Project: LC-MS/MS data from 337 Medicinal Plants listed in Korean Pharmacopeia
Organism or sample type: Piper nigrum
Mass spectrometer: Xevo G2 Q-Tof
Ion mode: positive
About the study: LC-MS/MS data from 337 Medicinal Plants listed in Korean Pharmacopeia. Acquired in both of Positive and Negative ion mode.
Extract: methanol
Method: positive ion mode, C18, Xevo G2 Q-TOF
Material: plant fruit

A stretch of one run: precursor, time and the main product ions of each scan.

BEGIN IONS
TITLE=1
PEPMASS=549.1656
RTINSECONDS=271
271.0650 100
271.0544 31
272.0609 12
272.0793 6
225.0456 5
273.0726 4
363.0867 4
294.0932 3
153.0227 3
END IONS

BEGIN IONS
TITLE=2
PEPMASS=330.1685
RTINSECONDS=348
135.0439 100
199.0757 27
136.0472 23
135.0350 17
201.0520 9
119.0622 8
205.0884 8
197.0633 7
198.0609 6
293.1433 6
END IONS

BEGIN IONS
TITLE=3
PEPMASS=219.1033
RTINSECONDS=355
128.0604 100
174.0713 73
145.0668 53
131.0492 52
159.0443 46
129.0712 41
141.0725 38
157.0732 37
159.0801 36
115.0574 31
END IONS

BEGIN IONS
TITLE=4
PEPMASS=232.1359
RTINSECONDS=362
147.0491 100
147.0379 44
119.0479 29
119.0557 16
121.0006 11
150.9757 11
129.0688 9
147.9995 9
111.0435 7
156.0322 6
END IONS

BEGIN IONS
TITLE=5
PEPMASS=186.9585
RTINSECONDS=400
115.0539 100
116.0592 26
131.0527 18
161.0567 14
143.0478 11
121.0254 10
128.0602 10
172.0453 10
102.0443 9
174.0337 8
END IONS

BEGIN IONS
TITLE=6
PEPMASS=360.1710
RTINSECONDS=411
135.0453 100
165.0573 32
112.0749 26
107.0849 15
136.0494 15
107.0534 11
182.1009 9
328.0743 9
149.0209 8
150.0249 8
END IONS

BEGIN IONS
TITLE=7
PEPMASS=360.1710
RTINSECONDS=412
135.0425 100
135.0516 23
112.0719 14
165.0591 12
199.1093 9
165.0523 9
161.0648 8
107.0915 7
149.0181 7
129.0718 7
END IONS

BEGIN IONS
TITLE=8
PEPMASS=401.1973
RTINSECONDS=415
181.0863 100
148.0537 33
181.0958 31
251.9290 21
137.0493 20
177.0584 19
215.0679 15
221.0234 14
149.0315 13
179.0673 13
END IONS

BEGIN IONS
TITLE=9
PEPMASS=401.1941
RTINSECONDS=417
181.0849 100
148.0495 59
148.0578 19
175.0795 14
191.0835 12
159.0839 11
151.0748 10
139.0752 9
175.0445 9
122.1576 8
END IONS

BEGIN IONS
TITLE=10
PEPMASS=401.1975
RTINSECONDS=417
181.0892 100
182.0877 51
151.0764 22
148.0446 20
163.0830 18
148.0567 16
149.0518 15
189.1275 15
145.0653 13
134.0922 11
END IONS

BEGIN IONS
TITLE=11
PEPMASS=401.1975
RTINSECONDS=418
181.0854 100
139.0679 19
175.0713 16
182.0899 16
151.0824 12
322.1281 11
171.9902 10
148.0567 9
152.0458 9
327.0607 9
END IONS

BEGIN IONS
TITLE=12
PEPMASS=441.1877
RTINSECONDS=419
441.1914 100
189.0522 17
312.1735 11
190.0548 10
190.0880 10
291.1803 9
160.0540 8
377.1152 8
135.1198 7
195.0214 7
END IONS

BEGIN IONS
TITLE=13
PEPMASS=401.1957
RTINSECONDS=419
181.0824 100
181.0908 82
151.0769 40
148.0557 35
123.0450 28
307.0876 22
382.2043 21
167.0696 20
300.8241 19
182.0949 18
END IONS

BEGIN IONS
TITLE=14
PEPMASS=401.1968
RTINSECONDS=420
181.0878 100
181.0725 14
149.0522 14
342.0975 11
259.0713 10
148.0558 9
292.0645 8
223.1026 7
382.1897 7
382.2134 6
END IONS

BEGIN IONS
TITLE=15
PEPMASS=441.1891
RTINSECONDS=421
441.1893 100
300.0811 34
260.0364 23
312.0973 17
222.1935 17
219.0056 16
382.1698 16
201.0636 16
143.9637 14
243.0962 14
END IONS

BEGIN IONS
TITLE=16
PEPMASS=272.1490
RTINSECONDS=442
115.0550 100
135.0451 73
201.0558 57
143.0502 47
171.0452 28
116.0583 12
173.0611 11
159.0446 8
202.0590 8
136.0473 8
END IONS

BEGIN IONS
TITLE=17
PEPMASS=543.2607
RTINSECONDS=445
201.0531 100
272.1222 33
171.0525 23
174.0598 21
272.1328 16
173.0618 15
272.1502 14
308.0001 12
149.0216 10
530.1791 10
END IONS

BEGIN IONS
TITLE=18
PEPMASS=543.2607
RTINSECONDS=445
201.0545 100
273.1310 40
171.0497 35
201.0636 27
272.1344 25
143.0570 17
254.1112 15
272.1235 15
131.0497 11
203.0612 11
END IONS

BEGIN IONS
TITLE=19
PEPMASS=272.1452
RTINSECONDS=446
115.0548 100
135.0448 68
201.0556 62
143.0500 51
171.0448 30
159.0448 10
173.0599 10
116.0580 10
202.0591 8
136.0480 6
END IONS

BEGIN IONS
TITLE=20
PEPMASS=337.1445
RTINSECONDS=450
131.0497 100
151.0773 97
135.0462 87
149.0588 80
291.1002 67
177.0987 50
177.0892 49
165.0927 47
162.0665 42
189.0934 37
END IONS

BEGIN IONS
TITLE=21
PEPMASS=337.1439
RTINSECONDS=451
177.0902 100
165.0899 75
131.0505 66
151.0792 62
146.0762 56
135.0422 44
173.0598 41
151.0724 40
103.0534 35
149.0572 33
END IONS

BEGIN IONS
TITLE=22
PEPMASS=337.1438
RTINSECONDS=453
135.0440 100
165.0900 95
146.0725 86
161.0586 71
131.0483 70
151.0762 46
149.0648 46
177.0972 36
177.0875 29
141.0744 26
END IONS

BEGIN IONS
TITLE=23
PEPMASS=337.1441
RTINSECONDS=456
177.0917 100
135.0470 88
121.0649 46
149.0575 43
131.0446 43
161.0580 39
131.0534 37
165.0863 28
247.0794 27
165.0979 25
END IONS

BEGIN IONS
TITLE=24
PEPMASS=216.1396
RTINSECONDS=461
103.0548 100
131.0473 44
131.0547 40
104.0550 6
216.1398 6
132.0568 6
104.0612 4
112.0788 4
173.0663 3
106.0050 2
END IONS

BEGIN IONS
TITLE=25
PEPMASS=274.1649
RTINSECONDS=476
135.0453 100
115.0547 54
201.0568 30
143.0512 28
171.0457 17
136.0480 8
117.0695 7
116.0575 6
159.0448 6
173.0621 5
END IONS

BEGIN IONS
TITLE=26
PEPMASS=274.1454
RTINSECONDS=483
135.0455 100
143.0542 60
115.0539 55
201.0556 33
159.0491 14
201.0664 14
115.0625 14
171.0431 11
117.0759 11
136.0538 9
END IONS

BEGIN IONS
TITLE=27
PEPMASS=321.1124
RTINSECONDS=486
149.0630 100
161.0610 96
173.0632 70
103.0530 61
131.0515 60
135.0430 58
190.0793 43
233.0967 41
205.1019 37
218.0754 35
END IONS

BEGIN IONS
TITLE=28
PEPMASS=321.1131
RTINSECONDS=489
149.0612 100
131.0471 89
135.0438 74
233.0981 43
173.0605 41
203.0896 35
161.0662 34
161.0569 32
103.0525 29
190.0788 29
END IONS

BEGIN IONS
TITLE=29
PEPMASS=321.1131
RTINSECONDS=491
131.0507 100
149.0624 88
135.0461 68
161.0625 62
173.0533 59
103.0544 51
190.0763 31
233.1001 27
205.0991 24
218.0798 21
END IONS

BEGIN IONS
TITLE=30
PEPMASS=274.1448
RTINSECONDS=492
135.0428 100
115.0561 91
143.0486 59
201.0578 38
115.0623 20
171.0483 18
144.0490 14
135.0541 14
159.0428 9
145.0669 7
END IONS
